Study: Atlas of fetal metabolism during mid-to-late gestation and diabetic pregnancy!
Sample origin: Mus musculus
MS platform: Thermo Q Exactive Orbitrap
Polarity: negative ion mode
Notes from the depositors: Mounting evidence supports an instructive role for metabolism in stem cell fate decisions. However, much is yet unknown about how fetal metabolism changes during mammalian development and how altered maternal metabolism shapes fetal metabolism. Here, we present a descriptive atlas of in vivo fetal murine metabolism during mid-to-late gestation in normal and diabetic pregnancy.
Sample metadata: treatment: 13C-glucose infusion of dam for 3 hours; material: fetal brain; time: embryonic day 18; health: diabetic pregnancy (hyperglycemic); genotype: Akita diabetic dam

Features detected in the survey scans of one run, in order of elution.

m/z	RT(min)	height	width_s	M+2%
168.960	21.97	3.2e4	161	-
182.942	21.97	1.6e4	53	-
354.903	21.97	1.4e4	154	-
234.932	22.03	1.7e4	187	-
182.899	22.09	6.8e4	49	-
370.892	22.15	1.6e4	150	-
142.962	22.15	1.3e4	160	-
328.924	22.20	2.2e5	180	-
182.987	22.20	5.8e4	14	-
152.982	22.20	1.7e4	143	-
184.893	22.26	3.2e4	31	-
251.946	22.26	3.0e4	161	-
388.853	22.26	2.0e4	129	-
212.949	22.26	1.5e4	161	-
348.860	22.32	1.5e4	132	-
137.034	22.38	2.2e4	132	-
276.925	22.38	1.9e4	154	-
96.959	22.38	1.4e4	219	-
176.935	22.44	4.9e4	163	-
243.980	22.44	4.6e4	391	-
112.935	22.44	1.5e4	164	-
99.019	22.49	1.4e4	114	-
123.945	22.49	1.2e4	31	-
90.970	22.61	2.2e5	195	-
140.964	22.61	9.6e4	160	-
182.934	22.61	7.4e4	31	-
74.992	22.61	4.8e4	195	-
114.950	22.61	4.4e4	202	-
148.961	22.61	2.0e4	136	-
150.937	22.61	1.6e4	125	-
188.953	22.61	1.5e4	150	-
214.933	22.61	1.4e4	111	-
190.918	22.61	1.4e4	115	-
156.942	22.66	2.0e5	164	-
184.967	22.66	1.2e5	198	-
222.914	22.66	1.2e5	164	-
109.039	22.66	7.2e4	83	-
180.957	22.66	6.8e4	164	-
246.929	22.66	5.3e4	160	-
182.930	22.66	5.0e4	107	-
136.050	22.66	4.3e4	62	-
125.034	22.66	3.5e4	80	-
262.907	22.66	3.2e4	153	-
122.034	22.66	2.8e4	41	-
328.878	22.66	2.8e4	170	-
148.050	22.66	2.6e4	65	-
121.039	22.66	2.6e4	191	-
134.035	22.66	2.5e4	45	-
127.050	22.66	2.5e4	132	-
113.034	22.66	2.4e4	94	-
306.897	22.66	2.1e4	160	-
256.890	22.66	2.1e4	132	-
166.060	22.66	1.9e4	142	-
124.050	22.66	1.9e4	31	-
97.039	22.66	1.9e4	97	-
114.018	22.66	1.9e4	142	-
268.071	22.66	1.9e4	142	-
158.975	22.66	1.9e4	157	-
108.019	22.66	1.8e4	52	-
110.034	22.66	1.8e4	93	-
305.993	22.66	1.7e4	118	-
164.045	22.66	1.6e4	48	-
123.019	22.66	1.6e4	52	-
288.886	22.66	1.6e4	160	-
92.024	22.66	1.6e4	38	-
152.045	22.66	1.5e4	59	-
140.045	22.66	1.5e4	76	-
82.028	22.66	1.4e4	145	-
138.030	22.66	1.3e4	83	-
188.938	22.72	2.1e5	180	-
228.931	22.72	1.5e5	174	-
106.040	22.72	1.1e5	44	-
166.956	22.72	8.2e4	188	-
206.949	22.72	7.5e4	184	-
83.024	22.72	5.5e4	48	-
290.029	22.72	5.1e4	176	-
294.903	22.72	4.3e4	170	-
162.959	22.72	4.2e4	164	-
272.018	22.72	3.1e4	180	-
132.055	22.72	2.3e4	79	-
334.894	22.72	2.1e4	167	-
163.061	22.72	1.7e4	87	-
272.921	22.72	1.6e4	34	-
316.044	22.72	1.6e4	159	-
91.029	22.72	1.5e4	31	-
150.066	22.72	1.5e4	48	-
175.061	22.72	1.5e4	66	-
312.914	22.72	1.5e4	23	-
107.035	22.72	1.4e4	34	-
356.000	22.72	1.2e4	51	-
312.010	22.77	4.7e4	177	-
117.927	22.77	2.3e4	23	-
377.982	22.77	2.3e4	30	-
182.945	22.77	1.7e4	27	-
498.826	22.77	1.5e4	159	-
414.844	22.83	4.6e4	166	-
195.905	22.83	4.2e4	23	-
156.954	22.83	1.9e4	33	-
155.946	22.83	1.8e4	26	-
436.825	22.83	1.7e4	184	-
167.052	22.83	1.4e4	79	-
525.972	22.83	1.2e4	145	-
154.946	22.89	1.8e5	26	-
173.956	22.89	1.3e5	26	-
174.953	22.89	8.8e4	26	-
339.199	22.89	6.3e4	23	-
235.120	22.89	5.9e4	23	-
392.862	22.89	5.4e4	170	-
292.191	22.89	3.3e4	20	-
318.904	22.89	2.6e4	20	-
221.154	22.89	2.4e4	20	-
264.160	22.89	2.1e4	26	-
182.927	22.89	2.0e4	54	-
276.196	22.89	1.5e4	20	-
253.144	22.89	1.5e4	20	-
361.259	22.89	1.5e4	17	-
406.901	22.94	2.0e5	26	13
232.924	22.94	1.7e5	23	-
490.873	22.94	1.2e5	20	-
297.152	22.94	1.1e5	23	-
492.870	22.94	9.2e4	17	-
488.876	22.94	5.8e4	20	-
485.132	22.94	5.0e4	20	-
272.883	22.94	5.0e4	23	-
134.972	22.94	4.7e4	65	-
208.934	22.94	4.4e4	23	-
499.148	22.94	4.3e4	20	-
310.901	22.94	4.1e4	23	-
494.867	22.94	4.1e4	20	-
265.147	22.94	3.9e4	23	-
207.011	22.94	2.8e4	30	-
233.923	22.94	2.5e4	26	-
316.906	22.94	2.3e4	20	-
234.921	22.94	1.9e4	23	-
299.258	22.94	1.9e4	17	-
388.891	22.94	1.8e4	33	-
292.891	22.94	1.8e4	20	-
210.931	22.94	1.7e4	27	-
313.930	22.94	1.7e4	51	-
471.116	22.94	1.7e4	17	-
192.910	22.94	1.7e4	20	-
236.165	22.94	1.6e4	23	-
311.295	22.94	1.6e4	23	-
148.951	22.94	1.5e4	20	-
430.870	22.94	1.4e4	17	-
420.853	22.94	1.3e4	75	-
235.181	23.00	8.2e4	23	-
189.130	23.00	7.0e4	20	-
235.953	23.00	5.9e4	37	-
194.939	23.00	4.1e4	51	-
226.180	23.00	4.0e4	41	-
484.878	23.00	3.4e4	23	-
247.181	23.00	2.8e4	20	-
160.075	23.00	2.2e4	20	-
133.064	23.00	2.1e4	23	-
248.165	23.00	1.8e4	20	-
411.089	23.05	8.3e4	52	-
191.018	23.05	7.8e4	52	-
248.972	23.05	5.2e4	13	-
205.159	23.05	3.9e4	31	-
160.910	23.05	3.3e4	23	-
158.910	23.05	3.2e4	23	-
123.901	23.05	2.4e4	31	-
192.022	23.05	2.1e4	44	-
105.934	23.05	2.0e4	33	-
414.874	23.05	1.8e4	74	-
209.029	23.05	1.8e4	62	-
193.025	23.05	1.6e4	38	-
195.102	23.05	1.5e4	27	-
329.287	23.05	1.2e4	31	-
343.062	23.11	5.4e4	52	-
114.935	23.11	4.7e4	117	-
182.946	23.11	3.3e4	62	-
233.190	23.11	2.2e4	13	-
116.933	23.11	2.2e4	128	-
186.517	23.11	2.1e4	38	-
167.118	23.11	1.9e4	34	-
338.894	23.11	1.4e4	171	-
174.946	23.11	1.3e4	72	-
184.931	23.16	2.8e4	24	-
94.968	23.16	2.3e4	45	-
163.111	23.16	2.1e4	20	-
94.975	23.16	1.6e4	27	-
510.874	23.16	1.3e4	66	-
182.896	23.22	1.0e5	38	-
182.993	23.22	6.0e4	25	-
335.901	23.22	2.4e4	117	-
120.044	23.22	2.4e4	31	-
182.990	23.28	1.1e5	76	-
184.894	23.28	3.3e4	31	-
94.989	23.28	3.1e4	111	-
166.076	23.28	1.9e4	136	-
358.879	23.34	3.6e4	142	-
337.897	23.34	2.1e4	150	-
183.030	23.39	9.5e4	32	-
398.020	23.39	2.1e4	107	-
182.934	23.46	1.0e5	38	-
306.076	23.46	2.6e4	71	-
200.911	23.46	1.5e4	104	-
320.061	23.46	1.3e4	75	-
